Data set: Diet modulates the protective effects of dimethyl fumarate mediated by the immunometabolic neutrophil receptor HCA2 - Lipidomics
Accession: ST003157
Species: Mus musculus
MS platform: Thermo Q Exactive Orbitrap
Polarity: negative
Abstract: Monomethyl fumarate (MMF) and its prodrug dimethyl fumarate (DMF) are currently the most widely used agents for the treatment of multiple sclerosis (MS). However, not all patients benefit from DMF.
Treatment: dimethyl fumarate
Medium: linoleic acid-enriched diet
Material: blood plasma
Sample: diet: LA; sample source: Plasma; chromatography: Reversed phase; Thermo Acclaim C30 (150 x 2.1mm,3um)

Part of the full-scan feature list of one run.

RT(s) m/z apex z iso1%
1307 918.808 3.7e4 - -
1307 698.874 3.5e4 - -
1307 496.950 3.4e4 - -
1321 1622.292 3.4e4 1 111
1326 497.140 9.2e4 - -
1326 429.152 7.2e4 - -
1329 673.878 1.3e5 - -
1329 466.939 1.3e5 - -
1329 580.868 9.9e4 - -
1329 565.127 9.2e4 1 27
1329 315.042 9.0e4 - -
1329 632.927 8.7e4 - -
1329 630.888 7.9e4 - -
1329 459.328 6.4e4 - -
1329 442.895 6.2e4 - -
1329 496.951 5.3e4 - -
1329 712.892 5.0e4 - -
1329 568.842 4.8e4 - -
1329 663.849 4.4e4 - -
1329 715.848 4.3e4 - -
1329 579.874 3.6e4 - -
1329 570.839 3.4e4 - -
1333 918.810 1.6e5 1 22
1333 986.797 1.3e5 - -
1333 716.844 1.0e5 - -
1333 784.832 9.9e4 - -
1333 1054.783 9.3e4 1 26
1333 877.841 8.4e4 1 51
1333 768.902 7.6e4 1 32
1333 905.067 7.1e4 - -
1333 836.890 6.9e4 - -
1333 929.844 6.8e4 - -
1333 988.793 5.7e4 - -
1333 970.827 5.6e4 - -
1333 772.807 5.3e4 - -
1333 1136.787 5.2e4 - -
1333 826.859 5.2e4 - -
1333 891.859 5.0e4 - -
1333 823.870 4.9e4 - -
1333 690.884 4.7e4 - -
1333 972.866 4.6e4 - -
1333 1002.813 4.5e4 - -
1333 946.838 4.5e4 - -
1333 1027.837 3.9e4 - -
1333 1038.817 3.5e4 - -
1333 742.877 3.5e4 - -
1335 1068.799 7.1e4 - -
1335 782.916 6.3e4 - -
1335 850.905 5.0e4 - -
1335 959.848 4.7e4 - -
1335 1190.758 4.1e4 - -
1335 894.847 4.0e4 - -
1335 976.769 3.3e4 - -
1338 670.903 4.8e5 1 13
1338 510.883 2.4e5 1 9
1338 605.890 1.5e5 1 13
1338 820.895 1.2e5 1 15
1338 837.079 9.1e4 1 30
1338 698.875 9.0e4 1 24
1338 633.115 8.9e4 1 24
1338 701.103 8.4e4 1 25
1338 700.914 7.6e4 1 22
1338 564.938 7.5e4 - -
1338 769.091 7.0e4 - -
1338 378.154 6.5e4 - -
1338 755.882 6.5e4 - -
1338 524.899 6.5e4 - -
1338 875.872 5.5e4 1 35
1338 730.860 5.4e4 - -
1338 1013.817 5.0e4 1 93
1338 551.918 4.8e4 - -
1338 646.942 4.7e4 - -
1338 469.914 4.6e4 - -
1338 986.879 4.3e4 - -
1338 1041.043 4.3e4 - -
1338 662.872 4.1e4 - -
1338 731.837 4.0e4 - -
1338 916.856 3.9e4 - -
1338 706.817 3.7e4 - -
1338 987.071 3.5e4 - -
1338 500.854 3.4e4 - -
1341 714.847 3.3e5 - -
1341 646.859 3.3e5 1 9
1341 578.871 3.1e5 - -
1341 782.835 2.6e5 1 12
1341 850.822 2.1e5 1 18
1341 384.936 1.5e5 - -
1341 316.948 1.5e5 - -
1341 796.850 1.4e5 1 16
1341 864.838 1.4e5 - -
1341 728.862 1.3e5 - -
1341 592.887 1.2e5 - -
1341 660.875 1.2e5 - -
1341 741.866 1.2e5 - -
1341 932.826 1.2e5 1 23
1341 537.902 1.2e5 - -
1341 809.853 9.8e4 1 43
1341 616.931 9.7e4 - -
1341 684.918 9.6e4 - -
1341 793.869 9.5e4 1 54
1341 1000.813 9.1e4 1 23
1341 861.856 8.1e4 1 49
1341 766.862 7.7e4 - -
1341 834.851 7.2e4 - -
1341 704.818 6.7e4 - -
1341 636.831 6.7e4 - -
1341 780.879 6.5e4 - -
1341 902.839 6.2e4 - -
1341 687.894 5.8e4 - -
1341 714.930 5.8e4 - -
1341 973.055 5.7e4 1 34
1341 807.884 5.5e4 - -
1341 739.896 5.5e4 1 37
1341 619.906 5.3e4 - -
1341 311.202 5.1e4 - -
1341 904.879 5.1e4 1 43
1341 848.867 4.7e4 - -
1341 866.837 4.6e4 - -
1341 908.783 4.5e4 - -
1341 726.879 4.5e4 - -
1341 930.836 4.2e4 - -
1341 840.795 4.2e4 - -
1341 595.861 4.1e4 - -
1341 984.845 4.1e4 - -
1341 787.850 3.7e4 - -
1341 919.082 3.6e4 - -
1341 1070.799 3.6e4 - -
1341 594.884 3.5e4 - -
1341 799.824 3.5e4 - -
1341 379.157 3.4e4 - -
1341 842.792 3.4e4 - -
1344 945.829 7.0e4 - -
1344 920.807 6.8e4 - -
1344 701.721 6.6e4 - -
1344 943.860 6.0e4 - -
1344 1122.769 5.6e4 1 39
1344 918.892 4.6e4 - -
1344 772.887 4.2e4 - -
1344 908.865 3.8e4 - -
1344 1082.815 3.7e4 - -
1344 840.875 3.5e4 - -
1347 760.865 3.5e4 - -
1353 844.588 4.2e4 1 49
1358 1376.211 4.3e4 - -
1364 729.753 4.4e4 1 60
1396 969.841 3.6e4 - -
1420 1037.829 3.8e4 - -
1422 1183.966 3.6e4 - -
1423 638.338 3.8e4 - -
1436 697.890 3.4e4 - -
1445 1044.838 3.4e4 - -
1458 935.846 3.5e4 - -
1459 1278.085 3.6e4 - -
1492 1155.933 3.8e4 - -
1499 998.822 3.5e4 - -
1506 1126.897 4.4e4 - -
1527 1258.745 3.4e4 - -
1531 1221.019 5.0e4 1 108
1531 1137.929 5.0e4 1 59
1531 1250.053 4.6e4 - -
1531 1182.962 4.0e4 - -
1531 1211.996 3.6e4 - -
1531 1305.114 3.4e4 - -
1532 1154.930 4.4e4 - -
1546 1081.804 4.5e4 - -
1562 566.901 3.8e4 - -
1565 1149.790 3.5e4 - -
1566 1277.082 3.8e4 - -
1569 1136.926 5.2e4 - -
1571 1164.957 7.0e4 - -
1571 1192.989 5.4e4 - -
1571 1283.796 3.5e4 - -
1582 732.460 1.4e5 - -
1582 705.432 1.0e5 - -
1582 816.554 5.5e4 - -
1582 668.366 5.1e4 - -
1582 1193.992 4.8e4 - -
1582 1165.957 4.7e4 - -
1582 688.431 4.2e4 - -
1582 696.398 3.7e4 1 40
1583 789.526 4.4e4 - -
1583 667.372 3.9e4 - -
1590 1065.815 4.3e4 - -
1591 1134.794 3.7e4 - -
1591 1210.993 3.7e4 - -
1591 1296.805 3.6e4 - -
1591 1127.900 3.5e4 1 92
1610 1249.050 4.6e4 - -
1622 702.877 3.4e4 - -
1631 908.861 3.9e4 - -
1646 888.599 4.0e4 - -
1646 998.822 3.5e4 - -
1650 1066.808 3.6e4 - -
1656 1071.823 3.6e4 - -
1669 901.852 3.5e4 - -
1674 634.889 6.5e4 - -
1674 566.901 5.1e4 - -
1674 702.878 4.6e4 - -
1688 1165.958 3.6e4 - -
1697 770.865 3.6e4 - -
